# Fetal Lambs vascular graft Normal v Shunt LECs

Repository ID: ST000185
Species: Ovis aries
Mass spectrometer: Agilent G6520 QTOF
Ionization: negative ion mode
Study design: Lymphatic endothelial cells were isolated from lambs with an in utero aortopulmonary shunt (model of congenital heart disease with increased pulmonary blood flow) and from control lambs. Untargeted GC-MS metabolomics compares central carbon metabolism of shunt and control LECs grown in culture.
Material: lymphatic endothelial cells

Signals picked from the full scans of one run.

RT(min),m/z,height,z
20.71,476.837,1.5e3,-
20.71,256.900,9.1e2,-
20.73,691.975,1.3e3,-
20.75,335.898,1.3e3,-
20.75,264.033,1.1e3,-
20.75,457.832,9.6e2,-
20.76,518.850,1.0e3,-
20.76,305.217,9.0e2,-
20.78,136.871,9.5e2,-
20.78,318.891,8.1e2,-
20.80,415.865,8.5e2,-
20.81,552.820,8.0e2,1
20.83,294.889,9.9e2,-
20.83,265.035,9.6e2,-
20.85,410.856,1.5e3,-
20.85,443.254,8.9e2,-
20.86,358.877,9.9e2,-
20.88,253.025,8.5e2,-
20.91,201.023,1.2e3,-
20.95,300.994,1.2e3,-
20.95,265.144,8.1e2,-
20.96,264.035,1.2e3,-
20.96,594.770,1.0e3,-
20.98,161.005,8.1e2,-
21.00,426.018,1.2e3,-
21.00,536.806,1.1e3,-
21.03,264.030,1.1e3,-
21.03,233.041,8.8e2,-
21.05,143.107,1.5e3,-
21.05,265.032,1.2e3,-
21.05,158.920,9.7e2,-
21.05,209.004,8.9e2,-
21.06,527.964,1.4e3,-
21.06,256.238,9.8e2,-
21.06,442.851,8.2e2,-
21.06,302.987,8.2e2,-
21.08,354.852,8.8e2,-
21.08,455.838,8.6e2,-
21.10,440.862,1.6e3,1
21.10,378.989,9.2e2,-
21.10,253.021,8.8e2,-
21.10,191.012,8.2e2,-
21.13,416.870,8.3e2,-
21.15,498.876,9.4e2,-
21.16,278.943,1.3e3,-
21.16,218.924,9.1e2,-
21.16,195.030,8.0e2,-
21.18,256.901,1.1e3,-
21.18,201.112,8.1e2,-
21.18,422.853,8.1e2,-
21.20,196.880,1.4e3,-
21.20,552.813,8.5e2,-
21.20,434.291,8.4e2,-
21.21,265.035,1.2e3,-
21.21,233.044,8.6e2,-
21.21,443.253,8.3e2,-
21.21,455.829,8.1e2,-
21.23,222.025,9.7e2,-
21.23,115.076,9.3e2,-
21.26,233.923,1.2e3,-
21.28,193.015,1.7e3,-
21.28,518.848,1.3e3,1
21.28,358.879,1.1e3,-
21.28,500.855,9.8e2,-
21.28,416.805,9.0e2,-
21.28,350.851,8.0e2,-
21.28,498.871,8.0e2,-
21.31,276.946,1.6e3,-
21.31,305.219,9.5e2,-
21.31,424.835,9.2e2,-
21.33,218.927,9.4e2,-
21.33,1031.014,8.6e2,-
21.33,460.899,8.5e2,-
21.35,250.020,8.6e2,-
21.36,325.183,1.2e3,-
21.36,413.859,1.0e3,-
21.36,222.028,1.0e3,-
21.38,358.874,1.0e3,1
21.40,338.892,1.5e3,-
21.40,430.835,1.1e3,-
21.41,265.148,8.2e2,-
21.41,407.273,8.0e2,-
21.43,171.136,1.2e3,-
21.43,500.847,9.1e2,-
21.45,445.254,1.0e3,-
21.45,458.831,9.1e2,-
21.45,415.867,8.9e2,-
21.46,536.805,1.4e3,-
21.48,199.169,1.0e3,-
21.50,594.775,9.9e2,-
21.50,866.003,9.1e2,1
21.50,500.854,8.9e2,-
21.50,191.015,8.3e2,-
21.51,577.818,9.0e2,-
21.53,209.005,1.1e3,-
21.53,445.184,9.1e2,-
21.53,350.847,8.6e2,-
21.53,311.167,8.1e2,-
21.55,186.974,1.3e3,-
21.55,300.996,1.2e3,-
21.55,462.901,9.6e2,-
21.56,434.877,9.7e2,-
21.56,272.884,8.2e2,-
21.60,243.968,1.0e3,-
21.60,227.201,1.0e3,-
21.60,134.972,8.8e2,-
21.61,257.923,1.1e3,-
21.61,318.893,9.7e2,-
21.61,372.870,8.6e2,-
21.63,407.280,8.7e2,-
21.65,691.974,1.2e3,-
21.65,286.908,8.2e2,-
21.66,457.832,1.1e3,-
21.70,227.202,1.1e3,-
21.71,253.027,1.0e3,-
21.71,434.293,8.4e2,-
21.71,656.787,8.3e2,-
21.71,473.270,8.2e2,-
21.71,214.914,8.0e2,-
21.73,256.236,1.3e3,-
21.73,458.829,9.8e2,-
21.73,233.039,8.6e2,-
21.73,280.236,8.3e2,-
21.75,300.994,1.2e3,-
21.75,256.897,1.1e3,-
21.75,122.968,9.8e2,-
21.76,552.818,1.2e3,-
21.78,443.255,8.7e2,-
21.80,500.849,1.1e3,-
21.80,543.953,9.8e2,-
21.80,445.262,8.1e2,-
21.80,422.855,8.0e2,-
21.81,234.921,1.2e3,-
21.81,543.960,9.7e2,-
21.81,522.978,9.1e2,-
21.83,248.971,1.4e3,-
21.83,176.928,1.2e3,-
21.83,442.015,9.9e2,-
21.83,1176.232,9.8e2,-
21.85,354.852,1.1e3,-
21.85,250.016,8.3e2,-
21.86,257.924,1.2e3,-
21.90,216.924,1.5e3,-
21.90,264.034,1.0e3,-
21.91,222.030,1.1e3,-
21.93,186.973,1.5e3,-
21.93,577.814,1.2e3,-
21.93,259.920,1.1e3,-
21.93,170.832,1.0e3,-
21.93,198.953,9.4e2,-
21.93,1033.985,8.3e2,-
21.93,490.801,8.2e2,-
21.95,166.023,1.3e3,-
21.95,158.920,9.4e2,-
21.95,396.219,9.2e2,-
21.96,430.843,9.0e2,-
22.00,908.051,1.6e3,-
22.00,416.875,1.1e3,-
22.00,227.201,9.5e2,-
22.00,207.135,8.5e2,-
22.00,243.968,8.2e2,-
22.01,311.168,8.2e2,-
22.03,233.925,1.2e3,-
22.05,170.831,8.0e2,-
22.06,579.815,1.2e3,-
22.08,176.929,1.1e3,-
22.10,234.924,1.1e3,-
22.10,161.004,1.0e3,-
22.10,473.261,9.2e2,-
22.10,415.873,8.7e2,-
22.11,500.850,1.3e3,-
22.11,264.031,1.1e3,-
22.11,866.006,9.7e2,-
22.11,302.990,8.5e2,-
22.13,193.018,1.6e3,-
22.13,358.875,1.3e3,-
22.13,325.184,8.6e2,-
22.13,214.914,8.6e2,-
22.13,424.837,8.4e2,-
22.15,300.993,1.1e3,-
22.16,198.958,8.6e2,-
22.16,446.883,8.5e2,-
22.18,257.923,1.2e3,-
22.18,205.013,1.0e3,-
22.18,458.827,8.3e2,-
22.23,410.857,1.4e3,-
22.23,286.912,9.2e2,-
22.23,432.898,9.0e2,-
22.25,278.946,1.2e3,-
22.25,300.997,8.5e2,-
22.26,265.035,1.5e3,-
22.26,209.006,1.1e3,-
22.26,305.216,9.7e2,-
22.26,577.814,9.4e2,-
22.26,430.836,9.2e2,-
22.28,358.880,1.4e3,-
22.30,218.923,1.3e3,-
22.30,580.813,8.9e2,-
22.31,196.879,1.5e3,-
22.31,536.806,1.4e3,-
